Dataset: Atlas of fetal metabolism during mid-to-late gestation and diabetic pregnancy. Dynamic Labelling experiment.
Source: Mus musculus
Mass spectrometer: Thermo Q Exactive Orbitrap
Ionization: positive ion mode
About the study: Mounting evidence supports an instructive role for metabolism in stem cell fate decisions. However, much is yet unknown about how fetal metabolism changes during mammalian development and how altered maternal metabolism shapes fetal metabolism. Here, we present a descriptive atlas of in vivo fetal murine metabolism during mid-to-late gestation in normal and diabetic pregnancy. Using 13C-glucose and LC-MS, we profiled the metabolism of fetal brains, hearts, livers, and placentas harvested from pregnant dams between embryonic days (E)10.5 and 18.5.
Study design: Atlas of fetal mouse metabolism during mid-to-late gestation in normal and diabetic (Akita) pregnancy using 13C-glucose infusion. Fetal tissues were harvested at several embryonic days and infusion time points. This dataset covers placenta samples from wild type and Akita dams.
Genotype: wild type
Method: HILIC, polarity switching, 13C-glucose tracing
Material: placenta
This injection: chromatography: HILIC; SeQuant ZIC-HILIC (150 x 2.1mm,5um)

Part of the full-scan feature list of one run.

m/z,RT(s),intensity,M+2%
112.0756,1146,5.6e3,-
110.1047,1146,5.3e3,-
188.1666,1146,5.0e3,-
188.1684,1146,3.6e3,-
300.9093,1146,3.2e3,-
153.0657,1146,2.8e3,-
117.1023,1150,1.2e4,-
244.9447,1150,4.5e3,-
356.8906,1150,4.3e3,-
298.9589,1150,3.0e3,-
360.8632,1153,1.4e4,-
314.2372,1153,4.1e3,-
156.1381,1153,3.1e3,-
136.0214,1157,4.9e4,-
212.1271,1160,4.8e3,-
104.0708,1163,7.6e4,-
375.9028,1163,1.2e4,-
308.2169,1163,8.3e3,-
126.0549,1163,4.6e3,-
169.1334,1163,4.0e3,-
322.9215,1163,2.9e3,-
663.9655,1167,3.9e3,-
146.1173,1167,3.6e3,-
141.0656,1167,3.4e3,-
434.8686,1167,2.7e3,-
210.1852,1167,2.3e3,-
254.1743,1167,2.3e3,-
452.8793,1170,2.3e4,-
431.8897,1170,4.1e3,-
212.0607,1170,3.7e3,-
517.8630,1170,2.8e3,-
445.1186,1173,4.4e3,-
368.8941,1173,3.3e3,-
124.0505,1173,2.8e3,-
97.0400,1173,2.3e3,-
212.0843,1177,3.4e4,-
212.0860,1177,3.4e4,-
156.1098,1180,3.9e3,-
274.9311,1180,2.9e3,-
354.2090,1180,2.9e3,-
452.3202,1180,2.6e3,-
312.8990,1183,7.9e3,-
585.9890,1183,4.8e3,-
440.8367,1183,3.8e3,-
377.9330,1183,3.6e3,-
183.1378,1183,3.5e3,-
136.0214,1186,4.8e4,-
79.0241,1186,3.8e3,-
131.0814,1186,3.2e3,-
209.0596,1186,2.7e3,-
120.0236,1190,8.4e4,-
202.0681,1190,1.4e4,-
280.9827,1190,7.8e3,-
353.9331,1190,5.4e3,-
199.0960,1190,3.6e3,-
314.1781,1190,3.2e3,-
367.9101,1190,3.0e3,-
197.1169,1190,3.0e3,-
152.0704,1190,2.8e3,-
207.1741,1190,2.4e3,-
376.8992,1193,8.3e3,-
353.9201,1193,7.1e3,-
80.0211,1193,5.7e3,-
89.0713,1193,4.3e3,-
124.0968,1193,4.2e3,-
454.8136,1193,3.9e3,-
224.1273,1193,3.6e3,-
188.1282,1193,3.3e3,-
332.1845,1193,3.0e3,-
113.1092,1193,2.4e3,-
99.0443,1196,4.0e3,-
240.9427,1196,3.7e3,-
87.0444,1196,3.0e3,-
786.7807,1196,2.7e3,-
296.9253,1200,7.1e4,-
171.1202,1200,2.9e3,-
164.9202,1200,2.3e3,-
297.9249,1203,7.3e3,-
676.7554,1203,2.7e3,-
194.1366,1203,2.6e3,-
279.1006,1203,2.3e3,-
218.9483,1206,4.3e4,-
140.9712,1206,3.5e4,-
112.0757,1206,5.3e3,-
187.1073,1206,4.4e3,-
173.0918,1206,3.8e3,-
404.8575,1210,3.2e3,-
209.1537,1210,2.9e3,-
374.9023,1213,8.7e4,-
136.0214,1213,4.6e4,-
774.7749,1213,3.4e3,-
232.0400,1213,3.3e3,-
567.9787,1213,2.8e3,-
130.0321,1213,2.6e3,-
198.1234,1216,4.5e3,-
344.8869,1216,4.2e3,-
126.0548,1216,4.2e3,-
100.9792,1216,3.2e3,-
522.8221,1216,3.0e3,-
222.9628,1216,3.0e3,-
